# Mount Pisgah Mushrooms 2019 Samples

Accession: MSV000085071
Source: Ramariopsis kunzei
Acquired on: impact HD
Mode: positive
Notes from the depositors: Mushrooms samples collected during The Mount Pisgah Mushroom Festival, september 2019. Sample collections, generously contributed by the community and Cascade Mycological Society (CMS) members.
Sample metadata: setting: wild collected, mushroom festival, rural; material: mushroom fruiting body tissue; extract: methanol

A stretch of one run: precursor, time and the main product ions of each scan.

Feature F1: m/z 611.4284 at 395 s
611.4279 100
609.4121 1
608.2941 1
595.4335 1
355.0608 1
335.2093 4
319.2118 1
318.2011 2
317.1986 11
277.2036 1

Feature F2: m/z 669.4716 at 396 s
669.4711 100
667.4556 28
666.5021 1
375.2422 1
374.2308 1
373.2269 6
318.2014 2
317.1986 11
293.2006 2
277.2047 2

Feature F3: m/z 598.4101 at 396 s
598.4093 24
572.4207 8
571.4174 39
570.4142 100
471.3255 4
470.3222 12

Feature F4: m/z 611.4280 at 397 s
611.4276 100
335.2086 1
319.2098 1
318.2015 4
317.1984 21

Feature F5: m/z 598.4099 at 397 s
598.4095 26
572.4228 9
571.4172 38
570.4140 100
471.3249 4
470.3217 11

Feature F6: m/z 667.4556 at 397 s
667.4559 100
665.4911 1
665.4389 1
664.4821 1
374.2313 2
373.2274 8
318.2028 2
317.1986 12
293.2000 1
277.2040 1

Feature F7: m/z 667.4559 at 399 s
667.4556 100
665.4839 1
665.4433 2
664.9407 1
664.4742 2
664.4355 2
374.2304 2
373.2270 8
318.2014 2
317.1984 12

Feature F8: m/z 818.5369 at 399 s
818.5327 14
816.5789 11
815.5482 10
761.4711 11
759.4657 12
637.4802 11
636.4647 12
635.4641 21
293.1984 14
184.0549 100

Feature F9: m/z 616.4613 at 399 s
616.4615 100
614.4453 13
613.4382 23
597.4493 17
572.4303 12
336.2145 13
335.2097 62
317.1986 16
293.1990 11
235.1153 11

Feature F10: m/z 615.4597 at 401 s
615.4587 100
613.4412 12
612.4288 6
598.4496 3
597.4473 4
336.2121 3
335.2101 14
317.2001 5
293.1998 3
277.2039 7

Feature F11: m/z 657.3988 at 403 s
657.3996 100
655.4312 2
654.4048 1
639.4597 1
612.4467 1
611.4413 2
425.3109 2
321.1570 4
293.2003 4
275.1833 1

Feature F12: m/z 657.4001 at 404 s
657.3987 100
655.4273 2
654.4422 1
654.4075 1
639.4598 1
294.2028 1
293.2002 2
289.1266 1
275.1878 1
131.0604 1

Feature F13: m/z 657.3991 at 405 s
657.3985 100
655.4141 1
457.2895 1
333.1938 1
317.1989 1
294.2016 1
293.1997 1
289.1285 1

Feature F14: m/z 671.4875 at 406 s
671.4875 100
669.4689 12
668.4598 3
605.4315 2
391.2385 4
336.2141 2
335.2095 10
319.2144 2
293.1989 3
290.1446 4

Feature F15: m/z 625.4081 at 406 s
625.4075 97
623.0305 20
622.0294 100
600.4256 5
558.0144 3
540.0038 11
477.9860 4
333.1952 4
317.1980 8
293.2011 6

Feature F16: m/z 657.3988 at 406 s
657.3986 100
317.1986 1
303.2203 1
293.1987 1

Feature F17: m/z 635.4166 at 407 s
311.2115 8
294.2034 21
293.1998 100
289.1682 4
276.1919 4
275.1882 15
223.1172 21
165.1075 4
163.0915 7
125.0726 5

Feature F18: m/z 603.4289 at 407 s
601.4301 44
600.4253 61
584.4291 18
575.4473 12
574.4430 36
573.4330 53
572.4300 100
556.4327 13
490.3495 11
432.3428 12

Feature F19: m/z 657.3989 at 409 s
657.3979 100
655.4581 2
655.4111 2
654.4359 2
519.4363 1
379.2907 1
319.1787 1
317.1989 1
303.2204 3
293.2003 3

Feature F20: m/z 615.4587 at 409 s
615.4589 68
613.4426 16
336.2130 20
335.2096 100
303.2187 7
236.1187 3
235.1153 25
195.0815 4

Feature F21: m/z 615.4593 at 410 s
615.4587 62
613.4425 9
572.4304 3
336.2131 21
335.2097 100
303.2180 8
236.1192 3
235.1157 25
195.0817 10

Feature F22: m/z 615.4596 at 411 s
615.4577 54
613.4423 35
612.4366 4
572.4291 5
336.2119 20
335.2097 100
303.2194 5
235.1164 4
196.0852 5
195.0816 52

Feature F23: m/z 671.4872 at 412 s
671.4872 100
669.4708 16
571.4716 2
561.3743 4
559.3935 2
391.2386 3
337.2654 2
336.2133 2
335.2100 9
317.1989 2

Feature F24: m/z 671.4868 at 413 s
671.4865 100
669.4705 9
630.4349 3
543.3623 1
531.3633 1
474.3178 1
391.2390 3
336.2134 2
335.2098 9
293.2014 1

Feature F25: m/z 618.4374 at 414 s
618.4370 100
616.4594 33
615.4576 40
600.4249 16
572.4280 19
540.0043 24
336.2138 11
335.2095 65
293.2000 17
235.1171 14

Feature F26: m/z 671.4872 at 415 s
671.4869 100
669.4719 2
531.3628 1
392.2403 1
391.2390 4
337.2639 2
336.2141 2
335.2106 10
319.2162 1
208.1895 3

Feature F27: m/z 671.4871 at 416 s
671.4868 100
669.4724 1
571.3973 1
531.3650 1
392.2428 1
391.2389 4
337.2642 2
336.2146 2
335.2094 10
319.2176 1

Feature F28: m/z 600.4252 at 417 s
600.4248 76
585.4296 34
584.4296 100
573.4326 30
572.4296 79
544.4341 17
432.3423 30
415.3138 12
414.3307 11
304.2526 13

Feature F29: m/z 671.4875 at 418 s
671.4868 100
669.4719 2
557.3792 1
531.3650 2
393.2540 1
391.2399 4
337.2647 2
336.2138 2
335.2097 8
319.2177 2

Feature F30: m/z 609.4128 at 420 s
609.4119 100
317.1964 5
316.1906 19
293.1993 2
287.1505 2
277.2052 2
259.1174 5
188.0978 2
187.0919 4
174.0815 2

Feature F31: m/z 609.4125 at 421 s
609.4121 100
328.1775 2
317.1960 7
316.1908 24
287.1519 3
260.1214 2
259.1172 6
257.1736 3
187.0916 4
174.0818 2

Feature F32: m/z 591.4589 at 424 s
591.4586 53
589.4479 4
588.4516 4
336.2137 20
335.2097 100
316.1898 8
293.1996 5
236.1182 4
235.1157 28
195.0816 13

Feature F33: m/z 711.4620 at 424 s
695.4890 10
615.4888 11
614.4852 47
613.4816 100
351.2440 16
295.2151 10
278.2077 12
277.2039 59
179.1240 34
151.0905 10

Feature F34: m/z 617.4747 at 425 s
617.4741 75
615.4573 24
615.4074 5
597.4493 5
336.2128 20
335.2100 100
317.1970 5
305.2340 4
235.1156 25
195.0812 5

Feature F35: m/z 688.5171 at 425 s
688.5159 100
686.4916 6
655.4890 4
644.4514 4
491.3914 7
490.3856 21
462.3914 4
381.3134 5
380.3080 22
310.2253 4

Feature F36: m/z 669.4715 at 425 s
669.4709 100
667.4637 6
666.4673 7
655.4930 5
337.2656 6
333.1931 12
319.2167 35
293.1992 6
291.2211 5
277.2039 6

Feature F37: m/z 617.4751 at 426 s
617.4744 63
615.4592 6
336.2134 21
335.2096 100
305.2341 4
236.1190 4
235.1156 29
195.0818 9

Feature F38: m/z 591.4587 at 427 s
591.4589 20
589.4509 51
588.4510 100
489.3706 18
488.3675 20
475.3177 16
335.2100 31
316.1915 27
293.1988 17
195.0804 16

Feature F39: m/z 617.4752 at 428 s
617.4750 50
615.4570 14
614.4418 7
540.0020 4
336.2130 20
335.2100 100
293.1992 8
235.1154 7
196.0850 5
195.0818 53

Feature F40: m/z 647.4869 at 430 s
647.4866 100
645.4283 2
644.4209 4
626.4114 1
533.3843 1
391.2387 3
336.2125 2
335.2099 8
313.2628 1
293.2012 2

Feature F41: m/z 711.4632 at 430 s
615.4880 10
614.4864 42
613.4819 100
575.5010 7
351.2450 16
278.2065 19
277.2041 81
249.2079 6
179.1241 15
151.0909 17

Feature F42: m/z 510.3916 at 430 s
508.4001 5
507.4015 8
424.3172 10
408.3066 4
407.3061 30
406.3042 100
310.2269 10
174.0730 3
149.1095 4
109.0784 3

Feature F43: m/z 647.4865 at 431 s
647.4864 100
645.4697 2
644.4266 1
598.4108 1
587.4297 1
507.3629 1
391.2408 4
336.2139 2
335.2100 9
313.2634 1

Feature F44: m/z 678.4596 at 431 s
678.4598 100
676.5169 24
675.5098 68
647.4333 34
646.4318 73
596.3903 30
462.3149 25
322.2275 57
290.1990 24
206.1739 35

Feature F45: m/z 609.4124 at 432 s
609.4126 100
454.3297 3
317.1964 17
316.1911 28
295.2159 5
293.2000 4
277.2039 7
259.1168 8
187.0919 5
174.0809 4

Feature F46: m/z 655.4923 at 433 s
655.4913 100
653.4756 1
652.5118 1
615.4996 1
612.4279 2
375.2422 2
337.2639 1
320.2206 1
319.2140 4
303.2220 1

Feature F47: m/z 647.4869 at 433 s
647.4855 100
645.4682 48
644.4246 12
615.4979 8
587.4302 22
337.2660 14
335.2485 12
335.2104 12
293.2006 9
261.2074 8

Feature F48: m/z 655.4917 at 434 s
655.4913 100
653.4753 1
612.4262 1
512.3348 1
375.2430 2
337.2653 2
319.2141 3
303.2210 5
301.2031 1
179.1250 1

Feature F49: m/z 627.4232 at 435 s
627.4263 100
625.4073 58
624.0322 5
594.4123 6
501.3172 7
466.3257 10
337.2660 5
295.2166 6
293.1989 11
277.2038 9

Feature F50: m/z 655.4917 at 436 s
655.4908 100
653.4756 22
377.2594 3
375.2425 6
337.2646 6
319.2148 6
305.2359 4
304.2230 6
303.2209 32
179.1245 6

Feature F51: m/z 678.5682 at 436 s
676.4927 35
675.4900 48
614.4821 33
613.4823 76
604.4279 35
603.4235 100
585.4107 51
351.2421 41
337.2630 52
277.2039 53

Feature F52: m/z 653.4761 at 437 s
653.4752 100
625.4066 1
374.2296 1
373.2262 2
337.2646 2
319.2131 1
318.2021 1
317.1982 5
303.2212 3
293.1998 1

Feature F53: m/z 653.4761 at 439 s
653.4758 100
625.4080 2
603.4220 1
374.2314 1
373.2274 4
337.2640 1
318.2019 2
317.1988 8
303.2205 1

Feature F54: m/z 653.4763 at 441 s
653.4758 100
625.4097 1
374.2307 1
373.2270 5
337.2644 2
318.2037 3
317.1987 16
303.2203 1
293.2007 1

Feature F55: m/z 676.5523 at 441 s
673.5041 12
614.4847 35
613.4824 71
351.2439 37
337.2633 36
278.2078 23
277.2041 100
270.1588 14
179.1252 12
151.0907 18

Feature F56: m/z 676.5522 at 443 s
614.4874 32
613.4832 65
588.4581 13
435.2786 22
351.2433 37
338.2692 13
337.2642 47
278.2084 22
277.2037 100
151.0909 21

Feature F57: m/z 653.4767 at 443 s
653.4761 100
395.2833 2
373.2285 6
337.2650 2
318.2021 4
317.1988 23
308.2474 3
280.2512 3
251.2236 2
145.0393 3

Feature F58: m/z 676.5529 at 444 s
674.5069 26
673.5005 36
614.4852 25
613.4826 35
533.4545 21
435.2791 18
351.2438 34
337.2641 49
277.2045 100
151.0913 19

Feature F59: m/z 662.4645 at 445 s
659.5046 6
630.4332 13
600.4139 10
599.4119 38
598.4099 100
580.3965 10
428.3086 10
411.3040 6
410.2991 13
400.3124 18

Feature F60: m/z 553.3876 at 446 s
553.3870 50
550.6236 8
536.4990 7
315.1673 6
314.1727 19
313.1697 100
277.2056 4
276.2566 9
263.1838 9
250.2405 6

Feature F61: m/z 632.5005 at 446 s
632.4943 100
630.4708 36
630.4440 34
629.4701 34
629.4344 30
588.4094 32
587.4092 58
337.2640 41
285.2086 55
277.2006 36

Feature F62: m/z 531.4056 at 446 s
529.3652 8
345.2003 12
276.2566 8
250.2394 6
177.0039 8
104.9755 100
97.0765 5
85.0747 5
73.0011 9
71.0575 9

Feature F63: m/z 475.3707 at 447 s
475.3709 100
473.3730 2
472.3522 2
448.3633 1
447.3691 4
446.3574 23
377.3091 2
167.0499 2
165.0702 1
95.0598 1

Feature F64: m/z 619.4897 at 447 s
619.4884 71
617.4727 41
616.4614 25
558.0132 9
540.0039 35
477.9861 14
336.2130 19
335.2098 100
235.1148 25
195.0819 15

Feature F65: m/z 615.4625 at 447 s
615.4593 100
613.4435 86
596.4689 19
585.4297 11
584.4309 18
335.2099 56
333.1935 12
317.1985 19
304.2546 15
293.1992 52

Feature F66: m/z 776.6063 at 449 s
776.5970 14
774.5912 52
760.6061 13
759.6012 52
758.5959 100
499.3827 8
498.3734 23
496.3603 15
236.1346 10
184.0548 42

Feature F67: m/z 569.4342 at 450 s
569.4333 100
567.4191 17
527.3900 17
486.3441 18
485.3372 54
474.3380 26
473.3374 81
431.2878 20
389.2411 17
293.1995 21

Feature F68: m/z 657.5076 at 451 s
657.5069 100
655.4910 39
626.4126 3
625.4078 8
375.2425 3
339.2790 3
319.2136 4
304.2237 3
303.2207 15
179.1247 3

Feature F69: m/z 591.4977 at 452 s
589.4553 32
588.4515 100
587.4502 5
335.2462 14
334.2315 4
314.2636 5
313.2641 27
261.2075 14
149.1113 6
135.0961 5

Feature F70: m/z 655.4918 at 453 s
655.4908 100
625.4103 3
589.4805 4
375.2434 2
351.2432 2
319.2138 5
313.2636 3
303.2204 3
277.2034 4
179.1237 3

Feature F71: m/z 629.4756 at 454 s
629.4752 100
627.4258 2
615.4968 1
373.2276 3
353.2600 1
337.2641 2
318.2026 1
317.1982 5
313.2600 1
293.1999 1

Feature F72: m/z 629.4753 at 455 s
629.4745 100
615.4984 2
600.4247 2
373.2258 4
337.2642 2
318.2007 2
317.1979 10
313.2636 2
293.1987 2
277.2027 1

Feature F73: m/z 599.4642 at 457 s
599.4642 100
318.2022 1
317.1978 5
310.2235 1

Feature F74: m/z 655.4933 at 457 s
655.4920 100
395.2840 6
326.2591 5
319.2140 5
317.1992 8
308.2471 10
280.2519 8
277.2050 6
251.2230 7
145.0396 8

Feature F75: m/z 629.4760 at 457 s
629.4751 100
615.4981 2
543.3804 3
373.2271 4
349.2257 5
339.2792 2
318.2036 2
317.1983 11
277.2053 2
179.1253 2

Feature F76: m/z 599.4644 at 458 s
599.4642 100
319.2098 1
318.2035 1
317.1988 7

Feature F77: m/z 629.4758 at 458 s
629.4758 100
569.4327 2
544.3843 3
543.3832 6
373.2265 2
349.2262 8
318.2011 2
317.1988 13
285.2099 2
249.1315 3

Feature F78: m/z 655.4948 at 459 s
655.4920 100
652.4070 2
621.4473 5
589.4823 3
373.2263 5
339.1809 3
317.1979 12
313.2652 3
277.2039 7
151.0905 2

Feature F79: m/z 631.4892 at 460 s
631.4867 100
629.4746 75
543.3825 8
504.3674 5
373.2265 7
349.2257 6
339.2811 4
318.2032 5
317.1981 21
277.2033 8

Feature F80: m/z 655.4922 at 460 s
655.4914 100
653.5170 2
653.4747 2
621.4468 2
588.4923 2
373.2305 2
318.2008 2
317.1981 12
303.2222 2
277.2030 2

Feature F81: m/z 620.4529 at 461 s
618.4805 28
617.4669 41
585.4390 24
558.0152 29
540.0035 100
477.9863 37
475.9879 16
455.9818 25
393.9650 28
154.1022 15

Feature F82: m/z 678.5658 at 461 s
676.5276 21
675.5256 54
615.4981 56
351.2452 25
339.2819 34
293.2003 14
278.2068 19
277.2032 100
270.1563 60
252.1479 16

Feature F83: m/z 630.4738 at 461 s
630.4729 100
627.4241 2
546.3776 3
505.3703 3
504.3658 9
373.2265 2
317.1992 5
310.2279 3
277.2043 2
264.2190 6

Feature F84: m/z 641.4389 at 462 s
641.4388 100
639.4973 1
638.4792 1
638.4083 2
610.4162 1
609.4111 3
385.2938 1
367.2916 3
131.0583 3
114.0307 1

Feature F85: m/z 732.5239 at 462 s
732.5233 100
729.5373 6
715.5097 6
714.5079 11
674.4842 6
638.4842 8
637.4792 24
422.3007 8
294.2022 7
293.2003 38

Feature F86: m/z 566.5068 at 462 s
550.5176 74
485.3351 77
483.3241 43
473.3387 69
471.3183 46
326.2590 100
310.2989 36
266.2737 47
248.2236 54
233.2091 40

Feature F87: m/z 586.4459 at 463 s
586.4456 100
584.4298 3
568.5302 3
543.3809 1
460.3397 2
310.2259 1
286.2612 1
268.2509 4
251.2221 1
250.2392 1

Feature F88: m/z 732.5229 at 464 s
732.5223 100
716.5123 5
715.5140 7
714.5147 11
674.4777 7
637.4767 13
422.2986 5
294.2019 5
293.2000 36
275.1882 5

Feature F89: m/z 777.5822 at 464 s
775.5949 10
774.5905 13
758.5917 8
734.5287 14
733.5263 52
732.5220 100
714.5123 6
674.4840 4
293.2007 17
184.0545 10

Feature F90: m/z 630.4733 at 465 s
630.4734 100
628.4270 2
627.4252 2
547.3820 1
546.3773 4
505.3679 3
504.3650 10
310.2269 3
265.2229 1
264.2198 6

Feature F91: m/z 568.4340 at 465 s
568.4348 100
527.3848 1
498.3527 1
486.3418 2
485.3363 6
474.3420 3
473.3380 8
459.3233 1
431.2897 2
248.2243 2

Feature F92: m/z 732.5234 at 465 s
732.5313 100
730.5592 37
729.5491 34
716.5197 16
638.4864 18
637.4816 61
635.4611 21
608.5173 14
310.2286 15
293.1989 72

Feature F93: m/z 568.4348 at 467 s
568.4345 100
550.4313 1
499.3564 1
498.3542 1
486.3433 1
485.3395 5
474.3434 1
473.3366 4
458.3575 1
356.2504 1

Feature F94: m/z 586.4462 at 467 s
586.4462 100
584.4260 2
583.4186 2
568.5305 1
558.4589 1
557.4785 1
556.4696 3
460.3422 2
310.2269 4
268.2497 2

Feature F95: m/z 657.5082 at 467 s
657.5081 100
655.4910 20
655.4347 8
614.4283 8
613.4268 11
544.3865 8
543.3818 19
319.2174 11
304.2247 7
303.2216 21

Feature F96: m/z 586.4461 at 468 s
586.4466 100
584.4283 2
583.4144 2
558.4487 1
557.4738 1
556.4716 4
460.3366 2
344.2482 1
311.2318 2
310.2268 7

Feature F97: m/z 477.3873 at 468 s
477.3881 100
475.4067 69
475.3233 3

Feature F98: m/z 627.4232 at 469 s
627.4230 100
625.4577 7
625.4213 5
624.4568 7
546.3812 14
505.3700 11
504.3675 39
310.2245 11
264.2191 23
115.0629 5

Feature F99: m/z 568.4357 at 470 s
568.4350 100
566.4211 4
552.4341 5
498.3534 3
485.3391 3
473.3387 8
431.2893 2
315.1815 3
310.2979 6
109.0778 3

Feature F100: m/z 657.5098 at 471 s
657.5093 100
655.4940 7
377.2629 6
337.2637 8
305.2352 7
304.2239 12
303.2212 59
209.1714 7
191.1620 6
179.1235 6
